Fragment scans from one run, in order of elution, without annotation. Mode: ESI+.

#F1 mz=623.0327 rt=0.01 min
540.004 100
623.031 95
477.984 34
558.016 33
393.963 21
475.990 20
455.982 15
413.971 14
415.967 13
541.006 10
331.943 8
351.953 7
289.930 6
457.980 5
269.923 5
478.982 5
353.948 4
395.957 4

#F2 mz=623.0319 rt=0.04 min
623.031 100
540.005 89
477.985 33
558.015 29
455.983 17
475.989 17
393.964 16
415.968 13
413.969 9
541.005 8
351.952 7
331.944 7
353.949 6
289.931 5
457.978 5

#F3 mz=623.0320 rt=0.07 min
623.032 100
540.004 85
477.986 36
558.014 26
475.990 20
455.982 18
393.963 18
415.967 13
331.944 11
413.971 9
351.951 9
541.008 9
289.930 7
457.979 7
478.980 5
395.962 5
333.938 5
353.946 4

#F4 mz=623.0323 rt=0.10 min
623.032 100
540.004 90
477.986 34
558.013 30
475.990 18
455.982 18
393.963 16
415.965 13
413.969 12
541.006 10
331.943 9
351.951 8
353.949 6
289.930 5

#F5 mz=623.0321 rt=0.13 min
623.031 100
540.004 90
477.985 34
558.014 29
455.982 17
393.963 17
475.989 15
415.967 15
331.945 13
413.972 11
541.009 10
351.952 6
289.931 5
457.977 4
353.946 4

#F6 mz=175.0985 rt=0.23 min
70.033 100
130.073 22
116.044 11
158.070 5
71.037 4
175.099 4
71.018 3

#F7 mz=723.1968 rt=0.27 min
381.070 100
382.074 15
383.071 11
248.882 6

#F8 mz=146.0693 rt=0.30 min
86.031 100
87.015 46
84.015 37
146.069 19
84.051 19
111.028 13
70.032 10
69.002 7
88.018 6
130.044 5
130.024 5
83.030 4
68.022 4

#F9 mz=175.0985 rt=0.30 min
70.033 100
130.072 22
116.044 15
175.099 8
71.036 5
112.056 4
131.075 3

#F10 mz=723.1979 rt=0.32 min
381.072 100
382.075 16
383.072 10

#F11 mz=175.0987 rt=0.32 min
70.034 100
130.073 21
116.045 13
158.067 6
175.100 4
133.063 4
98.031 3

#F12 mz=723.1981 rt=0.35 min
381.072 100
382.075 17
383.073 10

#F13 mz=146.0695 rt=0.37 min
86.031 100
87.014 42
84.015 36
146.070 22
111.028 16
84.050 8
69.002 8
70.032 8
87.033 6
119.035 4

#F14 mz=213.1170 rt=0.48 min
70.034 100
116.045 35
196.089 35
154.064 22
72.049 12
182.072 12
100.048 11
112.059 10
138.078 9
153.033 8
81.040 8
109.038 8
150.069 7
155.051 7
137.048 5
95.021 5
95.034 5
108.054 5

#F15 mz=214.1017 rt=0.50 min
214.101 100
196.090 88
70.033 62
154.064 49
182.073 34
116.044 26
109.038 18
81.040 15
138.079 12
72.049 12
155.049 10
95.023 9
137.047 8
95.044 8
108.053 8
127.026 8
79.024 7
197.094 6

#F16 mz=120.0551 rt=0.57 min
103.027 100
77.008 43
91.025 41
105.017 27
95.020 18
104.030 13
120.054 12
118.039 11
102.020 8
78.010 7
92.030 5
65.006 4
106.021 4

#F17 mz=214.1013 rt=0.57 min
214.101 100
196.090 93
70.033 51
182.072 17
154.065 12
137.047 11
116.044 10
95.031 9
127.026 6
81.039 5
140.047 5
197.092 5
119.036 4
109.041 4
94.995 3
155.051 3
72.049 3
71.037 3

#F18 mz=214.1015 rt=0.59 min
196.090 100
214.102 79
70.034 51
182.073 13
116.045 11
137.047 9
95.031 6
197.092 6
140.046 5
127.025 5
94.995 5
154.066 4
110.034 4
186.105 4
127.050 3

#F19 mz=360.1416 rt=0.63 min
181.125 100
112.060 81
84.999 81
145.027 71
127.014 45
70.033 22
97.000 22
163.039 16
109.001 16
182.126 12
113.063 7
115.012 6
99.015 6
81.003 5
120.056 5
86.067 4
188.050 4
146.038 4

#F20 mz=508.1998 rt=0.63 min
120.055 100
166.065 100
181.126 14
167.068 11
112.061 11
121.059 10
149.037 7
188.052 4
195.142 4
365.093 4
182.127 4
103.027 4
131.026 3

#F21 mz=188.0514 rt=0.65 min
118.039 100
143.050 73
115.028 33
146.037 31
142.042 25
144.057 24
91.025 16
117.033 14
170.039 8
116.034 6
119.042 6
155.038 5
94.035 5
122.036 4
147.040 3

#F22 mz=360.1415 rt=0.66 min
84.999 100
145.026 92
181.125 82
112.061 64
127.014 56
97.000 41
109.002 22
163.040 22
70.033 17
115.012 12
99.015 8
91.010 7
182.128 7
86.003 6
188.052 6
81.004 5
103.012 5
86.067 4

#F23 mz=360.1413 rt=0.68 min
84.999 100
145.026 79
127.014 56
97.000 34
163.039 22
109.002 21
181.125 19
112.061 18
115.012 11
99.015 8
81.003 8
86.002 8
146.033 7
116.044 6
70.032 6
130.025 5
128.018 5
188.050 5

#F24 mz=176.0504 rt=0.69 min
176.050 100
148.053 25
130.041 20
133.028 10
135.020 6
147.045 5
120.055 5
103.026 5
89.009 4
117.008 3
131.047 3
160.018 2
158.038 2
134.034 2
149.055 2
161.025 1
107.023 1
70.034 1

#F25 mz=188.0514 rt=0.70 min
118.039 100
143.050 73
115.028 37
146.037 33
144.057 29
142.042 26
91.025 21
117.033 17
116.033 9
119.043 8
170.040 7
155.040 5
127.029 4

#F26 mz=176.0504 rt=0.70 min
176.050 100
148.053 25
130.041 18
133.028 10
135.020 5
147.045 5
103.027 5
89.010 5
120.056 5
117.008 4
131.047 3
158.039 2
149.056 1
160.017 1
161.026 1
146.037 1
131.026 1
134.033 1

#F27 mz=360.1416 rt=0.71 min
84.999 100
145.027 76
127.015 70
97.000 40
163.038 23
109.001 18
188.050 9
115.013 8
99.015 8
140.048 7
112.059 7
69.001 5
81.003 5
91.009 5
146.031 4
198.076 4
181.125 4
86.067 4

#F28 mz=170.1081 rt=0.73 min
138.079 100
70.034 21
95.032 16
170.108 16
79.024 7
96.053 7
139.082 6
115.029 5

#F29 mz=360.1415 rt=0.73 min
84.999 100
145.027 89
127.014 67
97.001 30
109.002 22
163.039 20
99.017 12
115.012 10
91.010 9
188.053 7
146.032 7
128.018 6
69.003 5
86.068 5
87.013 4
130.026 4
129.077 4
81.003 4

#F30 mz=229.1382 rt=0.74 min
116.045 100
196.089 83
70.034 59
86.067 57
84.999 37
197.093 18
154.065 10
201.096 6
95.031 6
212.100 6
136.053 6
72.049 5
124.052 5
84.051 4
109.046 4
138.076 4
114.065 4
227.159 4

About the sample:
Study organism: Several mushrooms species
Acquired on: impact HD
Setting: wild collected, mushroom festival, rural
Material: mushroom fruiting body tissue
Extract: methanol
Dataset: Mount Pisgah Mushrooms 2019 Samples
Repository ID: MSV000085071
